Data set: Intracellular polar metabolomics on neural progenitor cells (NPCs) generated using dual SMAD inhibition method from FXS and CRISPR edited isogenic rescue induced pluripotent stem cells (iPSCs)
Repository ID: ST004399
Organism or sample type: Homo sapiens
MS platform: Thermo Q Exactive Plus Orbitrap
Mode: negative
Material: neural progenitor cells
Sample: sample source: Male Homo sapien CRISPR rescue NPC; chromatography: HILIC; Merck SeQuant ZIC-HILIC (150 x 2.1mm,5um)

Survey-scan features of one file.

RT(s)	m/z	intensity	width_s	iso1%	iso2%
259	110.975	1.1e6	14	-	-
259	147.067	1.0e6	47	-	-
265	219.106	6.6e6	24	9	-
265	88.039	1.8e6	11	6	-
266	437.214	4.2e6	17	-	-
266	133.051	1.4e6	10	7	-
267	218.103	6.6e7	24	-	-
267	146.081	1.1e6	24	-	-
269	88.039	1.8e6	20	-	-
272	76.969	3.2e6	74	-	-
272	91.029	1.3e6	6	-	-
275	94.979	1.1e7	26	-	-
275	113.023	1.6e6	44	7	-
276	392.069	1.2e6	31	-	-
280	106.040	1.3e7	14	-	-
282	130.050	1.0e6	20	-	-
285	94.979	1.3e7	17	-	-
285	107.035	1.0e7	11	-	-
285	109.039	3.8e6	48	-	-
285	83.024	3.8e6	11	-	-
285	91.029	2.4e6	13	-	-
285	121.051	2.0e6	16	4	-
285	133.051	1.7e6	13	-	-
285	82.028	1.7e6	11	-	-
285	134.035	1.6e6	27	-	-
285	105.045	1.3e6	26	-	-
285	159.067	1.2e6	48	-	-
285	82.040	9.4e5	11	-	-
290	164.071	5.9e6	14	10	-
290	124.039	2.2e6	33	-	-
290	75.007	1.5e6	103	-	-
292	154.946	3.1e6	14	-	-
296	94.979	1.4e7	10	-	-
296	113.023	1.4e6	7	-	-
296	129.031	9.4e5	90	-	-
297	106.040	8.8e6	13	-	-
297	91.029	1.3e6	7	-	-
297	133.051	1.1e6	7	-	-
302	76.969	4.5e6	27	-	-
302	133.050	9.2e5	4	-	-
305	172.957	8.9e6	31	-	-
305	154.946	3.8e6	19	-	-
305	160.061	3.4e6	14	7	3
305	125.023	2.9e6	39	-	-
305	95.979	9.5e5	86	-	-
305	232.924	1.9e6	29	-	-
306	161.045	1.0e7	43	-	-
306	124.039	2.7e6	31	-	-
306	113.023	1.7e6	14	-	-
306	133.013	9.5e5	39	-	-
307	89.023	4.4e7	7	3	-
307	94.979	1.7e7	6	-	-
307	76.969	4.6e6	13	-	-
307	173.957	9.5e5	33	-	-
310	83.024	3.4e6	10	-	-
310	133.051	1.4e6	10	-	-
315	125.023	2.5e6	6	-	-
316	89.023	4.4e7	13	-	-
317	146.965	1.6e6	7	-	-
319	161.045	1.0e7	6	-	-
320	106.040	1.3e7	14	-	-
320	130.086	5.6e6	16	8	-
320	125.023	2.9e6	7	-	-
320	83.024	2.3e6	7	-	-
320	113.023	1.7e6	10	-	-
320	118.040	1.5e6	19	-	-
320	133.051	1.3e6	9	-	-
320	130.040	1.2e6	14	-	-
320	87.007	9.2e5	58	-	-
323	75.007	1.4e6	9	-	-
326	76.969	4.2e6	11	-	-
329	217.083	9.2e5	14	-	-
330	75.007	1.5e6	7	-	-
332	107.035	8.7e6	11	-	-
332	109.040	4.4e6	4	6	-
332	91.029	2.4e6	6	-	-
332	134.035	1.9e6	6	-	-
332	148.051	1.8e6	7	-	-
332	157.051	1.7e6	7	-	-
332	136.051	1.5e6	7	-	-
332	122.035	1.5e6	7	-	-
332	133.051	1.3e6	11	-	-
332	150.066	1.1e6	10	-	-
332	124.050	1.1e6	6	-	-
332	99.019	1.1e6	6	-	-
332	108.019	1.0e6	6	-	-
332	79.955	9.9e5	7	-	-
332	175.062	9.7e5	7	-	-
332	455.182	1.4e6	13	18	-
332	237.101	1.1e6	15	-	-
333	239.095	1.8e6	16	-	-
334	130.086	3.9e6	4	-	-
334	83.024	1.8e6	8	-	-
334	75.007	1.6e6	40	-	-
336	237.091	2.5e8	18	8	4
336	475.191	1.6e7	14	18	8
336	238.089	1.4e6	17	-	-
336	79.955	1.4e6	11	-	-
337	259.073	1.0e6	23	13	-
339	128.034	2.4e7	21	7	-
339	130.086	4.8e6	7	-	-
340	125.023	3.3e6	27	-	-
341	91.029	1.8e6	10	-	-
341	133.051	1.4e6	10	-	-
344	107.035	1.0e7	10	-	-
344	132.056	4.5e6	27	-	-
344	118.040	1.5e6	11	-	-
344	171.067	1.3e6	11	10	-
344	133.051	1.3e6	4	-	-
344	130.040	1.1e6	30	-	-
344	85.028	1.0e6	261	-	-
344	159.067	1.0e6	27	9	-
346	106.040	1.5e7	11	6	-
346	145.051	3.9e6	11	-	-
346	109.039	3.6e6	6	6	-
346	92.024	1.6e6	11	-	-
346	148.051	1.4e6	11	-	-
346	157.051	1.4e6	27	-	-
346	122.035	1.3e6	11	-	-
346	105.045	1.2e6	26	7	78
346	136.050	1.1e6	7	-	-
346	82.040	9.4e5	11	-	-
349	134.046	4.3e7	115	-	-
349	83.024	2.5e6	9	-	-
349	113.023	1.6e6	30	-	-
349	411.057	5.2e6	11	16	10
349	497.173	1.7e6	31	20	-
350	94.979	2.1e7	38	-	-
351	76.969	6.2e6	37	-	-
351	133.013	1.1e6	31	-	-
352	489.034	1.7e6	8	21	14
353	109.039	2.9e6	23	-	-
353	122.975	2.0e6	70	-	-
354	94.979	2.1e7	7	-	-
354	91.029	1.4e6	10	-	-
356	83.024	2.6e6	10	-	-
356	82.028	1.3e6	20	-	-
356	95.979	1.1e6	7	-	-
356	134.035	9.9e5	17	-	-
357	154.946	3.2e6	10	-	-
359	146.045	1.7e7	17	6	-
359	116.034	1.8e6	17	5	-
359	74.023	1.0e6	20	-	-
360	106.980	9.9e5	88	-	-
360	133.051	9.4e5	7	-	-
363	94.979	2.3e7	14	-	-
363	133.013	1.3e6	14	6	-
364	154.946	4.7e6	7	-	-
364	95.979	1.2e6	11	-	-
366	125.023	3.3e6	24	-	-
367	124.039	2.4e6	66	-	-
367	101.023	1.7e6	65	6	-
370	133.013	1.2e6	6	-	-
371	76.969	6.1e6	7	-	-
374	154.946	5.8e6	7	-	-
376	75.007	1.3e6	53	-	-
377	91.029	1.2e6	6	-	-
377	133.051	1.1e6	7	-	-
379	134.035	9.5e5	9	-	-
381	154.946	5.7e6	9	-	-
383	292.892	1.5e6	39	-	-
386	94.979	2.2e7	11	-	-
386	125.023	2.8e6	16	-	-
386	109.039	2.3e6	14	-	-
386	95.979	1.2e6	6	-	-
386	91.029	1.2e6	9	-	-
387	116.070	4.7e6	13	6	-
391	95.979	1.2e6	7	-	-
391	310.902	9.9e5	42	-	-
393	237.091	9.6e6	3	8	4
394	106.040	1.2e7	16	6	3
394	107.035	8.8e6	33	4	-
394	145.051	3.1e6	31	6	-
394	121.051	1.7e6	33	-	-
394	133.051	1.6e6	9	-	-
394	118.040	1.6e6	38	-	-
394	91.029	1.5e6	11	-	-
394	148.051	1.5e6	19	-	-
394	157.051	1.4e6	19	-	-
394	130.040	1.4e6	11	-	-
394	171.067	1.4e6	13	-	-
394	120.056	1.3e6	19	-	-
394	134.035	1.2e6	17	-	-
394	122.035	1.2e6	31	-	-
394	90.008	1.0e6	41	-	-
394	159.067	9.3e5	40	-	-
394	186.078	9.3e5	31	-	-
396	76.969	7.1e6	17	-	-
396	154.946	6.3e6	14	-	-
396	152.001	9.2e5	63	-	-
397	94.979	2.5e7	7	-	-
397	125.023	2.9e6	10	-	-
398	133.051	9.8e5	6	-	-
398	115.058	9.7e5	6	-	-
403	114.055	2.9e7	13	6	-
403	76.969	6.4e6	9	-	-
403	109.039	2.3e6	6	8	4
404	91.029	1.2e6	10	-	-
406	192.087	1.7e6	33	-	-
406	354.032	1.0e6	13	14	-
406	237.124	9.5e5	88	17	-
407	180.066	5.2e6	13	-	-
408	83.024	1.9e6	31	-	-
408	133.051	1.0e6	6	-	-
408	134.035	9.0e5	13	-	-
410	76.969	6.8e6	10	-	-
410	125.023	3.0e6	13	-	-
413	94.979	2.6e7	13	-	-
413	154.946	6.1e6	6	-	-
414	124.039	2.7e6	41	-	-
414	113.023	1.7e6	23	-	-
414	170.996	1.4e6	21	-	-
414	85.028	9.8e5	74	-	-
416	173.957	1.7e6	74	-	-
416	95.979	1.2e6	7	-	-
417	172.957	1.6e7	76	-	-
417	154.946	6.5e6	7	-	-
417	216.099	6.2e6	19	9	-
417	174.954	1.1e6	74	-	-
418	91.029	1.1e6	16	-	-
418	133.051	1.0e6	11	-	-
423	94.979	2.5e7	13	-	-
427	95.979	1.4e6	27	-	-
428	75.007	1.6e6	6	-	-
430	135.029	2.1e7	13	4	-
430	76.969	6.3e6	21	-	-
430	111.019	2.9e6	17	4	-
430	287.052	2.7e6	14	11	2
431	133.051	1.1e6	13	-	-
431	96.976	1.0e6	111	-	-
433	132.056	2.3e6	33	-	-
433	109.039	1.9e6	31	8	-
433	83.024	1.4e6	17	-	-
435	94.979	2.0e7	11	-	-
435	215.032	2.5e6	16	8	37
437	125.023	3.2e6	46	-	-
440	133.051	1.1e6	6	11	-
441	80.915	2.6e6	11	-	-
441	78.918	2.3e6	13	-	-
441	195.810	9.3e5	11	-	-
441	226.996	1.4e6	16	-	-
443	197.807	1.4e6	11	-	-
443	245.043	1.2e6	11	7	1
444	208.934	1.3e7	19	-	-
444	210.931	5.3e6	20	-	-
444	209.934	1.3e6	33	-	-
445	162.842	1.5e6	23	-	-
445	92.927	1.4e6	9	-	-
445	164.839	1.2e6	24	-	-
447	131.889	1.2e6	7	-	-
448	94.979	1.5e7	11	-	-
448	96.968	2.8e6	9	-	-
448	129.892	1.3e6	9	-	-
449	285.046	4.0e6	12	4	-
450	217.048	2.8e7	16	7	34
450	181.071	6.5e6	14	7	-
450	284.049	9.6e5	12	-	-
451	134.882	9.4e5	19	-	-
451	406.903	9.3e5	16	-	-
453	165.040	1.5e6	11	5	-
455	92.927	2.5e6	14	-	-
455	98.966	1.8e6	19	-	-
456	302.066	7.2e6	17	11	32
457	94.924	1.7e6	17	-	-
457	143.034	1.1e6	19	-	-
457	197.022	1.0e6	16	7	38
458	130.888	1.4e7	19	-	-
458	128.891	1.2e7	19	-	-
458	117.018	9.3e6	17	7	-
458	232.924	6.7e6	17	-	-
458	132.885	5.7e6	19	9	-
458	286.912	4.8e6	18	-	-
458	133.013	3.9e6	64	5	-
458	310.902	1.2e6	12	-	-
458	73.028	1.1e6	37	-	-
458	133.050	1.1e6	56	-	-
458	233.924	1.1e6	16	11	-
458	176.056	1.0e6	9	-	-
458	364.889	9.9e5	13	-	-
459	377.086	1.2e6	9	11	27
460	94.979	1.5e7	6	-	-
460	288.909	2.2e6	19	-	-
460	258.921	1.6e6	17	-	-
460	312.908	1.3e6	20	24	39
460	119.034	9.1e5	43	-	-
460	330.919	1.3e6	18	28	-
461	308.099	1.9e6	6	11	2
461	275.054	1.3e6	14	7	32
461	118.050	1.0e6	4	-	-
463	215.032	3.3e7	11	7	34
463	129.031	2.1e6	34	18	10
464	197.807	1.4e6	9	-	-
464	195.810	1.1e6	9	-	-
464	142.050	9.6e5	24	-	-
464	226.996	1.7e6	22	7	38
465	75.007	1.4e6	37	-	-
467	94.979	2.2e7	9	-	-
471	118.050	9.2e6	13	4	-
471	107.035	4.7e6	17	4	-
471	125.023	3.7e6	7	-	-
471	113.023	2.9e6	16	-	-
471	109.039	2.4e6	6	-	-
471	145.051	2.0e6	6	-	-
471	83.024	1.9e6	6	-	-
471	133.051	1.2e6	33	10	19
471	74.023	1.1e6	17	-	-
471	148.051	1.0e6	6	-	-
471	92.024	1.0e6	6	-	-
471	91.029	1.0e6	4	-	-
473	195.050	7.3e6	11	8	-
473	75.007	1.5e6	51	-	-
473	139.983	9.9e5	7	-	-
474	94.979	2.5e7	6	-	-
475	134.046	4.2e7	65	-	-
475	161.045	1.4e7	31	-	-
475	88.039	4.6e6	6	-	-
475	125.023	4.0e6	6	-	-
475	154.061	3.6e6	16	7	-
475	113.023	2.9e6	4	8	-
475	124.039	2.8e6	58	-	-
475	143.034	1.7e6	43	8	-
477	154.946	2.4e6	9	-	-
477	132.056	1.1e6	9	-	-
477	139.983	1.1e6	9	-	-
478	94.979	3.2e7	7	-	-
478	95.979	1.7e6	10	-	-
480	101.023	2.4e6	23	-	-
480	87.007	1.1e6	17	-	-
481	88.039	8.2e6	9	3	-
481	172.957	6.9e6	14	-	-
483	113.023	3.2e6	11	-	-
483	85.028	1.4e6	50	-	-
483	179.055	1.4e6	30	8	6
483	192.087	1.1e6	33	-	-
484	71.012	1.2e6	20	-	-
485	117.018	3.3e6	6	-	-
485	176.056	1.8e6	11	6	-
485	158.045	1.7e6	13	6	-
485	95.979	1.5e6	7	-	-
485	145.051	1.2e6	6	-	-
487	175.024	1.3e7	6	-	-
488	124.006	4.9e6	6	-	-
488	325.125	2.1e6	9	10	2
489	319.027	2.5e6	19	-	-
490	131.034	3.3e6	7	-	-
490	121.040	1.5e6	10	-	-
490	96.976	1.2e6	28	-	-
490	129.031	1.1e6	7	-	-
491	94.979	3.2e7	10	-	-
491	175.024	2.7e7	4	-	-
491	76.969	8.4e6	17	-	-
491	313.113	1.3e6	16	16	-
492	124.006	6.2e6	8	2	4
492	218.067	2.2e6	11	10	-
492	108.011	1.5e6	11	-	-
492	129.038	1.4e6	16	-	-
492	165.018	1.2e6	13	-	-
494	145.061	1.3e8	13	6	1
494	127.050	1.2e7	13	5	-
494	125.023	4.0e6	30	-	-
494	662.103	3.2e6	11	24	6
494	121.040	2.6e6	11	7	-
494	176.027	2.5e6	11	15	-
494	142.998	1.6e6	13	-	-
494	173.008	1.2e6	13	-	-
494	146.058	9.5e5	14	-	-
494	97.028	9.3e5	129	-	-
494	540.054	3.9e6	11	17	-
495	115.002	2.7e6	18	5	-
497	94.979	2.6e7	6	-	-
497	161.045	1.6e7	6	-	-
497	96.976	9.4e5	7	-	-
498	466.124	1.9e6	10	17	3
498	95.979	1.4e6	6	-	-
498	129.031	1.1e6	6	-	-
498	487.179	7.6e6	10	20	5
500	131.045	6.9e6	11	4	2
500	113.023	2.2e6	16	-	-
500	113.034	1.2e6	10	-	-
501	195.050	5.7e6	13	7	-
501	109.039	1.7e6	10	-	-
501	341.109	4.2e6	10	14	3
501	473.163	1.8e6	7	17	4
502	161.045	2.1e7	7	-	-
502	377.086	1.3e6	10	14	32
502	99.044	1.1e6	13	-	-
504	172.957	5.7e6	10	-	-
505	188.056	9.5e6	11	8	-
505	232.924	1.1e6	9	-	-
505	96.976	9.4e5	9	-	-
507	94.979	2.6e7	11	-	-
507	135.049	2.3e6	17	-	-
507	95.979	1.4e6	9	-	-
508	106.040	8.9e6	13	6	3
508	107.035	5.8e6	13	5	-
508	132.056	2.7e6	13	-	-
508	109.040	2.1e6	6	-	-
508	145.051	2.0e6	13	-	-
508	83.024	1.4e6	13	-	-
508	121.051	1.3e6	13	-	-
